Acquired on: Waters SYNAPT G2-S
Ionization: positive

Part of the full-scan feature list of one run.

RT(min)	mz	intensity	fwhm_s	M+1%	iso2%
6.77	712.811	1.8e3	30	94	-
6.77	702.316	1.7e3	47	-	-
6.77	829.403	1.7e3	21	-	-
6.83	521.263	3.9e3	34	-	-
6.83	642.304	2.2e3	56	-	-
6.83	550.276	1.9e3	17	-	-
6.83	713.305	1.8e3	42	-	-
6.83	201.123	1.4e3	63	-	-
6.91	461.251	5.8e3	39	-	-
6.91	112.956	4.3e3	361	-	-
6.91	763.375	2.6e3	26	-	-
6.91	714.360	2.1e3	47	-	-
6.91	659.316	2.1e3	35	-	-
6.91	783.372	2.0e3	51	-	-
6.91	578.292	1.6e3	21	-	-
6.97	578.956	5.2e3	35	85	-
6.97	587.309	4.9e3	12	-	-
6.97	580.298	4.9e3	42	-	-
6.97	259.142	4.5e3	17	-	-
6.97	712.351	4.1e3	25	-	-
6.97	663.339	4.0e3	42	-	-
6.97	818.390	2.2e3	25	-	-
6.97	788.361	1.5e3	25	-	-
6.97	561.286	1.5e3	26	-	-
7.03	533.278	6.1e3	47	-	-
7.03	767.395	5.0e3	21	-	-
7.03	681.351	3.6e3	16	-	-
7.03	508.250	3.5e3	17	-	-
7.03	147.077	2.9e3	125	-	-
7.03	500.250	2.3e3	65	-	-
7.03	773.386	2.1e3	30	-	-
7.03	167.917	1.7e3	238	-	-
7.12	285.122	8.0e3	16	-	-
7.12	519.269	6.9e3	17	-	-
7.12	819.380	5.4e3	18	-	-
7.12	508.005	5.0e3	16	-	-
7.12	302.149	4.8e3	16	-	-
7.12	812.390	4.3e3	18	-	-
7.12	476.245	2.7e3	72	-	-
7.12	758.375	2.5e3	39	-	-
7.12	346.221	2.2e3	42	-	-
7.12	590.285	2.1e3	21	-	-
7.12	697.347	1.8e3	30	-	-
7.12	549.275	1.8e3	37	-	-
7.12	486.262	1.7e3	30	-	-
7.12	611.308	1.7e3	39	-	-
7.18	742.347	1.1e4	18	44	-
7.18	543.279	4.4e3	30	-	-
7.18	628.307	3.6e3	26	-	-
7.18	736.355	3.2e3	52	-	-
7.18	477.250	3.1e3	18	-	-
7.18	620.313	2.8e3	42	-	-
7.18	776.366	2.6e3	23	-	-
7.18	746.359	2.4e3	23	-	-
7.18	695.340	2.4e3	42	-	-
7.18	681.335	2.3e3	42	-	-
7.18	716.359	2.1e3	48	-	-
7.18	718.351	2.1e3	63	-	-
7.18	706.342	2.1e3	35	-	-
7.18	526.276	2.0e3	34	-	-
7.18	781.366	2.0e3	34	-	-
7.18	624.309	1.8e3	26	-	-
7.26	759.564	9.7e3	47	-	-
7.26	793.179	7.4e3	26	-	-
7.26	522.281	6.7e3	23	-	-
7.26	113.964	6.7e3	341	-	-
7.26	544.295	6.2e3	21	-	-
7.26	792.979	5.6e3	26	43	-
7.26	509.601	5.0e3	21	-	-
7.26	793.576	3.9e3	42	-	-
7.26	130.967	3.4e3	358	-	-
7.26	689.336	3.3e3	78	-	-
7.26	793.782	2.9e3	35	-	-
7.26	133.061	2.4e3	90	-	-
7.26	137.988	2.0e3	241	-	-
7.26	649.331	1.8e3	30	-	-
7.26	533.772	1.7e3	39	-	-
7.33	793.378	8.2e3	34	-	-
7.33	596.308	5.2e3	30	-	-
7.33	769.345	3.5e3	37	-	-
7.33	517.765	3.4e3	21	-	-
7.33	791.385	2.9e3	25	-	-
7.33	789.576	2.9e3	18	-	-
7.33	129.103	2.8e3	230	-	-
7.33	643.304	2.2e3	30	-	-
7.33	766.354	2.1e3	26	-	-
7.33	554.292	1.7e3	26	-	-
7.41	308.090	5.0e3	30	-	-
7.41	755.362	4.7e3	21	-	-
7.41	555.279	2.5e3	26	-	-
7.41	661.325	2.4e3	18	-	-
7.41	541.274	2.2e3	30	-	-
7.47	630.319	8.9e3	35	-	-
7.47	629.824	6.0e3	34	51	-
7.47	736.360	4.4e3	39	-	-
7.47	655.342	2.9e3	60	-	-
7.47	608.299	2.2e3	35	-	-
7.53	505.774	1.1e4	26	60	-
7.53	651.318	9.6e3	13	-	-
7.53	606.319	5.9e3	30	-	-
7.53	685.339	5.6e3	16	-	-
7.53	551.278	4.4e3	72	-	-
7.53	819.408	4.1e3	34	-	-
7.53	598.804	4.0e3	48	-	-
7.53	597.290	3.4e3	35	-	-
7.53	632.327	3.3e3	99	-	-
7.53	516.765	3.1e3	16	-	-
7.53	783.848	3.0e3	55	-	-
7.53	841.378	3.0e3	34	-	-
7.53	767.374	2.9e3	26	-	-
7.53	598.300	2.5e3	90	-	-
7.53	629.313	2.4e3	44	-	-
7.53	581.299	2.2e3	60	-	-
7.53	507.269	2.1e3	43	-	-
7.53	644.316	2.1e3	51	-	-
7.62	782.399	1.4e4	14	-	-
7.62	827.753	1.4e4	14	-	-
7.62	619.314	1.2e4	18	-	-
7.62	702.355	1.1e4	18	-	-
7.62	695.351	1.1e4	21	-	-
7.62	619.191	9.2e3	21	-	-
7.62	621.065	8.0e3	18	-	-
7.62	707.360	7.8e3	30	-	-
7.62	707.788	6.7e3	18	-	-
7.62	722.865	6.7e3	21	82	-
7.62	694.346	6.4e3	34	-	-
7.62	641.318	6.0e3	56	-	-
7.62	660.340	5.5e3	23	-	-
7.62	662.335	4.7e3	30	-	-
7.62	616.316	4.5e3	48	-	-
7.62	704.357	4.4e3	43	-	-
7.62	532.274	4.3e3	21	98	-
7.62	703.350	4.2e3	46	-	-
7.62	585.303	4.0e3	51	-	-
7.62	635.320	3.6e3	30	-	-
7.62	608.309	3.6e3	39	-	-
7.62	699.320	3.5e3	44	-	-
7.62	612.314	3.4e3	94	-	-
7.62	590.297	3.4e3	16	-	-
7.62	779.377	3.3e3	35	-	-
7.62	785.359	2.8e3	39	-	-
7.62	562.277	2.7e3	43	-	-
7.68	621.311	1.3e4	21	-	-
7.68	428.187	1.2e4	21	-	-
7.68	689.352	7.9e3	25	-	-
7.68	637.319	4.5e3	25	-	-
7.68	641.304	3.7e3	30	-	-
7.68	601.312	3.6e3	43	-	-
7.68	777.391	3.5e3	18	-	-
7.68	639.325	3.1e3	77	-	-
7.68	660.322	2.8e3	81	-	-
7.68	827.405	2.6e3	120	-	-
7.68	761.366	2.6e3	30	-	-
7.68	656.317	2.6e3	60	-	-
7.68	564.291	2.5e3	60	-	-
7.68	721.350	2.4e3	55	-	-
7.68	645.313	2.2e3	69	-	-
7.68	548.288	1.7e3	39	-	-
7.76	828.076	3.9e3	23	-	-
7.76	567.286	2.6e3	60	-	-
7.76	776.385	1.7e3	35	-	-
7.83	654.335	8.9e3	18	-	-
7.83	681.348	8.1e3	35	-	-
7.83	847.895	7.6e3	21	105	-
7.83	677.348	6.8e3	30	-	-
7.83	335.021	5.4e3	25	-	-
7.83	667.323	4.8e3	30	-	-
7.83	529.266	4.3e3	51	-	-
7.83	416.226	4.1e3	26	-	-
7.83	849.401	3.1e3	26	-	-
7.83	755.360	3.1e3	21	-	-
7.83	789.393	2.3e3	35	-	-
7.83	574.281	2.2e3	21	-	-
7.91	580.303	7.3e3	26	-	-
7.91	677.339	4.8e3	46	-	-
7.91	594.943	4.3e3	21	85	-
7.91	705.361	4.1e3	25	-	-
7.91	818.401	4.1e3	43	-	-
7.91	648.324	3.5e3	46	-	-
7.91	703.362	2.9e3	81	-	-
7.91	702.342	2.8e3	39	-	-
7.91	841.391	2.7e3	30	-	-
7.91	798.393	2.5e3	35	-	-
7.97	609.312	6.7e3	21	-	-
7.97	650.327	2.2e3	42	-	-
7.97	167.917	2.2e3	85	-	-
7.97	719.366	2.1e3	42	-	-
7.97	773.356	2.0e3	39	-	-
8.03	606.309	5.1e3	18	-	-
8.03	573.270	3.9e3	34	-	-
8.03	837.400	3.3e3	95	-	-
8.03	506.270	3.1e3	35	-	-
8.03	133.061	2.7e3	69	-	-
8.03	803.394	2.4e3	47	-	-
8.03	791.379	2.4e3	42	-	-
8.03	766.364	2.1e3	34	-	-
8.03	693.350	1.8e3	37	-	-
8.12	688.352	1.2e4	25	-	-
8.12	727.356	8.3e3	35	-	-
8.12	649.135	6.1e3	18	-	-
8.12	523.253	5.1e3	17	-	-
8.12	651.803	3.3e3	17	103	-
8.12	702.317	3.0e3	30	-	-
8.12	275.090	2.9e3	21	-	-
8.12	653.315	2.8e3	55	-	-
8.12	809.381	2.5e3	34	-	-
8.12	690.331	2.1e3	47	-	-
8.18	841.438	8.1e3	17	-	-
8.18	629.820	6.9e3	26	104	-
8.18	640.815	5.0e3	23	-	-
8.18	724.353	2.8e3	25	-	-
8.18	661.321	2.7e3	21	-	-
8.18	709.368	2.6e3	30	-	-
8.18	583.303	2.0e3	46	-	-
8.18	836.407	2.0e3	17	98	-
8.18	566.283	2.0e3	21	-	-
8.18	763.357	1.9e3	30	-	-
8.26	709.316	3.2e3	37	-	-
8.26	660.306	3.1e3	30	-	-
8.26	740.353	2.9e3	60	-	-
8.26	588.310	2.8e3	34	-	-
8.26	725.341	2.5e3	23	-	-
8.26	603.297	2.2e3	51	-	-
8.26	615.305	1.8e3	26	-	-
8.26	590.293	1.8e3	34	-	-
8.33	729.362	5.4e3	30	-	-
8.33	757.375	3.1e3	26	-	-
8.33	592.304	2.9e3	47	-	-
8.33	678.327	2.0e3	34	-	-
8.41	619.334	8.6e3	42	-	-
8.41	796.907	3.4e3	16	-	-
8.41	713.361	3.2e3	26	-	-
8.41	616.314	2.9e3	39	-	-
8.41	601.318	2.8e3	30	-	-
8.41	639.306	2.7e3	30	-	-
8.41	591.288	2.7e3	42	-	-
8.41	735.338	2.4e3	47	-	-
8.41	750.361	2.3e3	30	-	-
8.41	752.351	2.0e3	30	-	-
8.41	668.319	1.6e3	42	-	-
8.47	517.265	1.1e4	12	-	-
8.47	517.513	8.2e3	16	-	-
8.47	120.081	7.5e3	17	-	-
8.47	689.683	6.2e3	16	-	-
8.47	689.357	5.4e3	35	-	-
8.47	784.383	4.5e3	21	-	-
8.47	711.352	3.3e3	39	-	-
8.47	686.350	2.9e3	37	-	-
8.47	601.306	2.9e3	35	-	-
8.47	614.303	2.5e3	47	-	-
8.47	579.277	2.1e3	30	-	-
8.47	820.373	1.9e3	21	-	-
8.47	649.334	1.8e3	25	-	-
8.53	690.351	3.4e3	21	-	-
8.53	825.902	3.1e3	25	116	-
8.53	802.391	2.9e3	69	-	-
8.53	763.378	2.9e3	90	-	-
8.53	669.330	2.6e3	72	-	-
8.53	801.394	2.6e3	39	-	-
8.53	688.319	2.0e3	69	-	-
8.53	656.310	1.8e3	39	-	-
8.62	679.310	3.2e3	51	-	-
8.62	818.412	3.1e3	37	-	-
8.62	718.356	3.0e3	30	-	-
8.62	800.386	2.7e3	30	-	-
8.62	301.074	2.7e3	102	-	-
8.62	810.382	2.0e3	39	-	-
8.62	723.372	1.9e3	46	-	-
8.68	674.325	5.4e3	44	-	-
8.68	726.336	4.8e3	30	47	-
8.68	791.365	4.3e3	30	-	-
8.68	715.353	2.5e3	30	-	-
8.68	834.405	2.5e3	39	-	-
8.68	582.282	2.1e3	30	-	-
8.68	139.988	1.7e3	77	-	-
8.76	709.350	3.8e3	39	-	-
8.76	229.141	3.7e3	25	-	-
8.76	698.356	3.1e3	44	-	-
8.76	783.364	3.0e3	35	-	-
8.76	736.348	2.7e3	30	-	-
8.76	611.309	2.5e3	47	-	-
8.76	778.338	2.1e3	34	-	-
8.76	770.355	2.1e3	60	-	-
8.76	457.109	2.0e3	17	-	-
8.76	636.325	2.0e3	39	-	-
8.76	847.400	1.8e3	39	-	-
8.76	799.374	1.7e3	30	-	-
8.82	727.353	1.0e4	39	36	-
8.82	818.387	4.1e3	51	-	-
8.82	651.310	4.1e3	44	-	-
8.82	623.303	2.6e3	26	-	-
8.82	846.428	2.3e3	44	-	-
8.82	191.940	1.8e3	85	-	-
8.91	637.305	1.2e4	25	-	-
8.91	688.349	1.1e4	26	71	-
8.91	308.090	9.2e3	16	-	-
8.91	695.343	3.8e3	39	-	-
8.91	722.026	3.0e3	30	-	-
8.91	689.853	2.8e3	44	-	-
8.91	704.340	2.0e3	42	-	-
8.91	756.380	2.0e3	60	-	-
8.91	796.388	1.9e3	21	-	-
8.91	678.337	1.9e3	30	-	-
8.91	618.286	1.8e3	26	-	-
8.91	797.366	1.8e3	39	-	-
8.91	809.401	1.6e3	46	-	-
8.97	273.167	1.4e4	21	-	-
8.97	793.382	1.2e4	21	-	-
8.97	687.348	1.2e4	16	-	-
8.97	631.329	4.9e3	42	-	-
8.97	797.389	3.7e3	30	-	-
8.97	745.372	2.8e3	30	-	-
8.97	645.321	2.6e3	39	-	-
8.97	799.390	2.0e3	47	-	-
8.97	719.346	1.9e3	21	-	-
8.97	769.368	1.9e3	42	-	-
8.97	605.308	1.8e3	21	-	-
8.97	846.405	1.8e3	21	-	-
8.97	772.394	1.7e3	39	-	-
9.03	651.068	7.2e3	21	-	-
9.03	791.384	6.1e3	34	-	-
9.03	492.257	4.1e3	39	87	-
9.03	648.340	3.7e3	30	-	-
9.03	771.354	3.0e3	65	-	-
9.03	751.342	2.7e3	51	-	-
9.03	807.382	2.1e3	34	-	-
9.11	543.290	5.1e3	26	-	-
9.11	736.362	3.1e3	35	-	-
9.11	598.297	2.6e3	26	-	-
9.11	707.339	2.6e3	63	-	-
9.11	730.343	2.6e3	30	-	-
9.11	696.357	2.1e3	56	-	-
9.11	687.325	2.0e3	39	-	-
9.18	619.335	1.1e4	34	-	-
9.18	653.314	3.0e3	23	-	-
9.18	716.860	1.9e3	34	-	-
9.26	649.133	7.3e3	18	-	-
9.26	788.403	5.5e3	26	-	-
9.26	801.388	5.3e3	21	-	-
9.26	525.940	5.2e3	34	-	-
9.26	525.769	4.0e3	25	-	-
9.26	722.367	3.4e3	30	-	-
9.26	654.333	3.3e3	25	-	-
9.26	790.364	3.2e3	51	-	-
9.26	730.860	3.0e3	37	-	-
9.26	686.325	2.4e3	35	-	-
9.32	812.406	6.8e3	12	-	-
9.32	841.102	5.9e3	18	133	-
9.32	154.983	3.0e3	85	-	-
9.32	792.415	2.4e3	26	-	-
9.32	702.365	2.3e3	21	-	-
9.41	737.359	2.7e3	26	-	-
9.53	836.411	8.8e3	25	68	-
9.53	554.273	5.7e3	30	-	-
9.53	297.058	5.0e3	99	-	-
9.62	587.302	9.9e3	16	-	-
9.62	695.357	8.1e3	25	-	-
9.62	707.363	7.7e3	13	-	-
9.62	826.407	7.6e3	13	-	-
9.62	795.399	7.2e3	22	-	-
9.62	682.340	6.7e3	18	-	-
9.62	825.415	6.1e3	13	-	-
9.68	681.353	9.4e3	22	-	-
9.68	808.413	7.3e3	43	-	-
9.68	790.414	6.4e3	18	-	-
9.68	698.344	5.9e3	30	-	-
9.68	725.374	5.8e3	30	-	-
9.68	781.382	5.2e3	30	-	-
9.76	794.381	8.0e3	26	-	-
9.76	745.383	7.9e3	22	-	-
9.76	689.332	5.7e3	25	-	-
9.76	692.354	5.4e3	25	-	-
9.76	745.358	5.4e3	25	-	-
9.83	707.351	1.1e4	38	-	-
9.83	848.403	9.7e3	35	-	-
9.83	608.310	9.2e3	26	-	-
9.83	742.370	7.2e3	31	-	-
9.83	803.400	6.5e3	49	132	-
9.83	817.395	4.8e3	35	-	-
9.91	726.357	1.4e4	22	-	-
9.91	749.362	1.3e4	22	-	-
9.91	807.888	1.3e4	36	-	-
9.91	686.337	1.2e4	22	-	-
9.91	729.352	1.1e4	26	-	-
9.91	847.406	1.1e4	27	-	-
9.91	731.365	9.8e3	44	-	-
9.91	842.050	9.6e3	17	-	-
9.91	813.389	9.4e3	31	-	-
9.91	830.399	9.4e3	31	-	-
9.91	751.363	9.3e3	38	-	-
9.91	809.391	8.7e3	35	-	-
9.98	785.392	8.3e3	35	-	-
9.98	818.402	7.9e3	67	-	-
9.98	819.420	6.4e3	44	-	-
10.05	781.148	1.2e4	26	-	-
10.13	774.382	9.8e3	53	-	-
10.13	713.360	6.8e3	40	-	-
10.28	458.234	1.1e4	18	-	-
10.35	512.265	1.3e4	22	-	-
10.35	534.246	1.1e4	17	-	-
